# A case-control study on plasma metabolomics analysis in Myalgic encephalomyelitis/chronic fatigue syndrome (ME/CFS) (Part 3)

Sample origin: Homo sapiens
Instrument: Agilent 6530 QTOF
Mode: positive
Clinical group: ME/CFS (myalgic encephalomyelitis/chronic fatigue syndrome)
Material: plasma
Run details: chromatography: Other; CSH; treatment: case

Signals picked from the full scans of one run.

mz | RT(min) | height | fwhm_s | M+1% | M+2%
908.771 | 9.79 | 3.7e3 | 8 | 87 | 62
924.013 | 9.79 | 3.1e3 | 22 | - | -
548.925 | 9.80 | 2.7e3 | 15 | - | -
917.693 | 9.80 | 2.6e3 | 7 | - | -
925.757 | 9.80 | 9.4e3 | 4 | - | -
242.120 | 9.80 | 3.0e3 | 6 | - | -
951.758 | 9.80 | 2.5e3 | 4 | - | -
1017.866 | 9.81 | 4.1e3 | 7 | - | -
778.610 | 9.81 | 2.5e3 | 7 | - | -
390.283 | 9.81 | 2.5e3 | 7 | - | -
1030.882 | 9.83 | 4.0e3 | 6 | - | -
976.831 | 9.83 | 3.8e3 | 6 | - | -
962.815 | 9.83 | 2.9e3 | 6 | - | -
303.307 | 9.84 | 4.4e3 | 15 | - | -
252.225 | 9.84 | 3.5e3 | 12 | - | -
381.284 | 9.84 | 3.4e3 | 8 | - | -
165.113 | 9.84 | 2.6e3 | 21 | - | -
972.800 | 9.85 | 3.2e3 | 7 | 98 | 76
951.746 | 9.85 | 2.4e3 | 4 | - | -
267.254 | 9.85 | 5.9e3 | 10 | - | -
902.779 | 9.85 | 5.5e3 | 5 | - | -
426.201 | 9.85 | 3.9e3 | 17 | - | -
1031.883 | 9.85 | 2.3e3 | 3 | - | -
1016.862 | 9.86 | 5.6e3 | 7 | - | -
199.174 | 9.87 | 3.1e3 | 13 | - | -
283.263 | 9.87 | 2.8e3 | 13 | - | -
736.547 | 9.90 | 3.5e3 | 4 | - | -
863.720 | 9.90 | 3.1e3 | 7 | - | -
533.910 | 9.90 | 2.7e3 | 13 | - | -
250.988 | 9.90 | 2.6e3 | 4 | - | -
390.288 | 9.90 | 2.4e3 | 5 | - | -
236.167 | 9.90 | 4.7e3 | 34 | - | -
697.591 | 9.90 | 3.8e3 | 5 | 48 | -
205.189 | 9.90 | 2.8e3 | 5 | - | -
136.064 | 9.91 | 3.8e3 | 7 | - | -
281.268 | 9.91 | 2.6e3 | 5 | - | -
560.949 | 9.91 | 2.5e3 | 9 | - | -
757.666 | 9.92 | 9.1e3 | 5 | 34 | -
735.548 | 9.92 | 3.7e3 | 6 | 55 | -
269.250 | 9.92 | 3.1e3 | 21 | - | -
300.287 | 9.93 | 4.2e3 | 14 | - | -
242.120 | 9.93 | 3.3e3 | 3 | - | -
252.227 | 9.93 | 3.1e3 | 16 | - | -
254.825 | 9.93 | 2.6e3 | 5 | - | -
371.352 | 9.93 | 2.4e3 | 10 | - | -
228.106 | 9.94 | 4.4e3 | 34 | - | -
272.265 | 9.94 | 2.7e3 | 3 | - | -
254.822 | 9.94 | 2.6e3 | 17 | - | -
964.820 | 9.94 | 2.5e3 | 6 | - | -
551.927 | 9.95 | 3.7e3 | 21 | - | -
150.025 | 9.95 | 2.5e3 | 4 | - | -
258.098 | 9.95 | 3.3e3 | 6 | - | -
879.819 | 9.96 | 9.7e3 | 6 | 41 | -
768.705 | 9.96 | 8.3e3 | 6 | 56 | -
838.782 | 9.96 | 6.0e3 | 5 | 56 | -
852.799 | 9.96 | 3.5e3 | 4 | 67 | -
836.769 | 9.96 | 3.4e3 | 5 | - | -
303.308 | 9.96 | 3.3e3 | 10 | - | -
134.099 | 9.96 | 2.5e3 | 26 | - | -
909.763 | 9.96 | 2.5e3 | 8 | - | -
166.099 | 9.96 | 2.5e3 | 6 | - | -
562.955 | 9.97 | 4.4e3 | 3 | - | -
797.727 | 9.97 | 2.5e3 | 5 | - | -
545.929 | 9.97 | 2.4e3 | 9 | - | -
414.271 | 9.97 | 2.3e3 | 5 | - | -
934.794 | 9.97 | 2.2e3 | 5 | - | -
964.829 | 9.98 | 4.8e3 | 5 | 78 | -
151.094 | 9.98 | 2.4e3 | 13 | - | -
670.561 | 9.99 | 6.3e3 | 6 | - | -
706.649 | 9.99 | 6.2e3 | 5 | 60 | -
979.849 | 9.99 | 4.9e3 | 8 | - | -
721.664 | 9.99 | 4.5e3 | 5 | - | -
1276.349 | 9.99 | 4.0e3 | 5 | 126 | -
839.792 | 9.99 | 3.5e3 | 4 | - | -
953.819 | 9.99 | 2.9e3 | 8 | - | -
159.028 | 9.99 | 2.8e3 | 3 | - | -
167.153 | 10.00 | 2.6e3 | 19 | - | -
692.619 | 10.00 | 5.7e3 | 5 | - | -
1278.351 | 10.00 | 5.5e3 | 5 | 80 | 73
1008.887 | 10.00 | 4.9e3 | 5 | - | -
749.703 | 10.01 | 8.7e3 | 7 | - | -
862.781 | 10.01 | 8.2e3 | 7 | 56 | -
230.141 | 10.01 | 3.8e3 | 4 | - | -
1019.886 | 10.01 | 3.4e3 | 5 | 65 | -
239.149 | 10.03 | 2.8e3 | 10 | - | -
933.854 | 10.04 | 5.0e3 | 8 | - | -
850.771 | 10.05 | 5.9e3 | 11 | - | -
920.827 | 10.05 | 2.7e3 | 3 | - | -
178.117 | 10.05 | 2.6e3 | 9 | - | -
861.761 | 10.05 | 2.3e3 | 13 | - | -
281.163 | 10.05 | 2.6e3 | 9 | - | -
200.073 | 10.05 | 2.4e3 | 14 | - | -
751.562 | 10.06 | 9.1e3 | 132 | - | -
887.781 | 10.06 | 4.4e3 | 9 | - | -
909.663 | 10.06 | 3.8e3 | 5 | 75 | -
867.684 | 10.07 | 5.5e3 | 7 | 75 | 40
533.903 | 10.07 | 2.7e3 | 13 | - | -
194.118 | 10.08 | 4.2e3 | 22 | - | -
1680.429 | 10.08 | 4.2e3 | 5 | 106 | 73
368.270 | 10.10 | 3.3e3 | 22 | - | -
911.665 | 10.10 | 2.8e3 | 8 | - | -
256.817 | 10.10 | 2.7e3 | 2 | - | -
258.098 | 10.10 | 2.7e3 | 14 | - | -
205.188 | 10.10 | 2.6e3 | 7 | - | -
350.255 | 10.11 | 3.9e3 | 4 | - | -
895.703 | 10.11 | 3.3e3 | 2 | - | -
136.065 | 10.11 | 3.0e3 | 7 | - | -
464.373 | 10.12 | 5.7e3 | 34 | - | -
300.288 | 10.12 | 4.4e3 | 9 | - | -
959.873 | 10.13 | 8.9e3 | 7 | 39 | -
559.952 | 10.13 | 4.4e3 | 5 | - | -
1051.597 | 10.13 | 2.9e3 | 6 | - | -
1053.596 | 10.13 | 2.7e3 | 6 | 66 | 56
762.697 | 10.13 | 2.7e3 | 3 | - | -
995.640 | 10.13 | 2.5e3 | 6 | - | -
935.683 | 10.14 | 1.0e4 | 5 | 72 | 52
894.704 | 10.14 | 8.3e3 | 7 | - | -
961.702 | 10.14 | 4.6e3 | 7 | - | -
885.774 | 10.14 | 4.1e3 | 7 | - | -
912.792 | 10.14 | 4.1e3 | 7 | - | -
974.816 | 10.14 | 3.8e3 | 10 | - | -
732.669 | 10.14 | 3.4e3 | 3 | - | -
178.120 | 10.14 | 3.2e3 | 10 | - | -
993.640 | 10.14 | 3.0e3 | 7 | - | -
778.593 | 10.14 | 2.8e3 | 18 | 60 | -
126.107 | 10.14 | 2.3e3 | 8 | - | -
480.394 | 10.15 | 7.7e3 | 35 | - | -
941.831 | 10.15 | 7.7e3 | 9 | - | -
920.722 | 10.15 | 4.0e3 | 7 | - | -
939.812 | 10.15 | 3.3e3 | 7 | - | -
913.795 | 10.15 | 7.5e3 | 7 | - | -
242.121 | 10.15 | 4.4e3 | 20 | - | -
238.212 | 10.15 | 2.9e3 | 5 | - | -
895.701 | 10.16 | 2.9e3 | 4 | - | -
664.454 | 10.16 | 2.3e3 | 8 | - | -
911.789 | 10.17 | 8.0e3 | 6 | - | -
919.715 | 10.17 | 5.4e3 | 6 | - | -
937.794 | 10.17 | 4.1e3 | 4 | 67 | -
985.877 | 10.17 | 3.8e3 | 10 | - | -
550.627 | 10.17 | 3.5e3 | 31 | - | -
975.810 | 10.17 | 3.5e3 | 10 | - | -
230.140 | 10.17 | 3.4e3 | 12 | - | -
962.708 | 10.17 | 3.2e3 | 6 | 91 | -
782.722 | 10.18 | 4.3e3 | 8 | 42 | -
1041.931 | 10.18 | 3.0e3 | 5 | 74 | -
381.283 | 10.19 | 3.5e3 | 13 | - | -
305.245 | 10.19 | 2.7e3 | 6 | - | -
533.904 | 10.19 | 2.3e3 | 4 | - | -
808.738 | 10.20 | 9.8e3 | 5 | 63 | 22
1368.154 | 10.20 | 5.3e3 | 6 | 95 | 56
140.904 | 10.20 | 2.8e3 | 29 | - | -
465.371 | 10.20 | 2.3e3 | 5 | - | -
711.548 | 10.20 | 5.1e3 | 7 | - | -
936.791 | 10.20 | 4.8e3 | 5 | - | -
976.816 | 10.20 | 2.6e3 | 14 | - | -
165.114 | 10.20 | 2.4e3 | 5 | - | -
953.782 | 10.22 | 3.1e3 | 5 | - | -
746.680 | 10.23 | 9.3e3 | 6 | 55 | -
1018.877 | 10.23 | 5.4e3 | 7 | 90 | -
566.945 | 10.23 | 4.1e3 | 66 | - | -
978.843 | 10.23 | 3.8e3 | 4 | 74 | -
252.229 | 10.23 | 3.5e3 | 4 | - | -
964.827 | 10.23 | 3.0e3 | 4 | 65 | -
214.087 | 10.23 | 2.5e3 | 5 | - | -
920.851 | 10.23 | 2.4e3 | 3 | - | -
678.616 | 10.23 | 2.3e3 | 11 | - | -
239.144 | 10.23 | 2.3e3 | 3 | - | -
551.929 | 10.24 | 4.2e3 | 15 | - | -
839.711 | 10.24 | 4.1e3 | 7 | 54 | 35
520.884 | 10.24 | 3.9e3 | 15 | 42 | -
238.208 | 10.24 | 3.3e3 | 3 | - | -
252.225 | 10.24 | 3.0e3 | 10 | - | -
136.067 | 10.24 | 3.3e3 | 17 | - | -
924.010 | 10.24 | 3.1e3 | 12 | - | -
196.864 | 10.24 | 2.7e3 | 12 | - | -
265.146 | 10.25 | 2.6e3 | 3 | - | -
123.088 | 10.25 | 2.6e3 | 3 | - | -
1032.894 | 10.25 | 2.6e3 | 8 | 76 | -
238.211 | 10.26 | 4.4e3 | 6 | - | -
906.831 | 10.26 | 4.1e3 | 7 | - | -
254.823 | 10.26 | 3.3e3 | 6 | - | -
267.254 | 10.27 | 6.1e3 | 14 | 30 | 44
523.881 | 10.27 | 5.1e3 | 17 | 37 | -
242.226 | 10.27 | 4.2e3 | 5 | - | -
426.202 | 10.27 | 3.8e3 | 9 | - | -
338.092 | 10.27 | 3.7e3 | 9 | - | -
254.240 | 10.27 | 3.2e3 | 9 | - | -
450.353 | 10.27 | 2.3e3 | 5 | - | -
255.235 | 10.28 | 7.8e3 | 12 | - | -
902.810 | 10.28 | 6.7e3 | 6 | - | -
946.865 | 10.28 | 5.7e3 | 8 | 31 | -
592.951 | 10.28 | 3.3e3 | 14 | - | -
198.860 | 10.28 | 2.5e3 | 6 | - | -
547.926 | 10.29 | 7.1e3 | 85 | 50 | -
453.227 | 10.29 | 6.6e3 | 7 | - | -
1350.367 | 10.29 | 3.6e3 | 5 | 118 | -
199.174 | 10.29 | 2.7e3 | 11 | - | -
508.863 | 10.29 | 2.3e3 | 24 | - | -
748.038 | 10.29 | 2.9e3 | 69 | - | -
716.633 | 10.30 | 9.2e3 | 6 | - | -
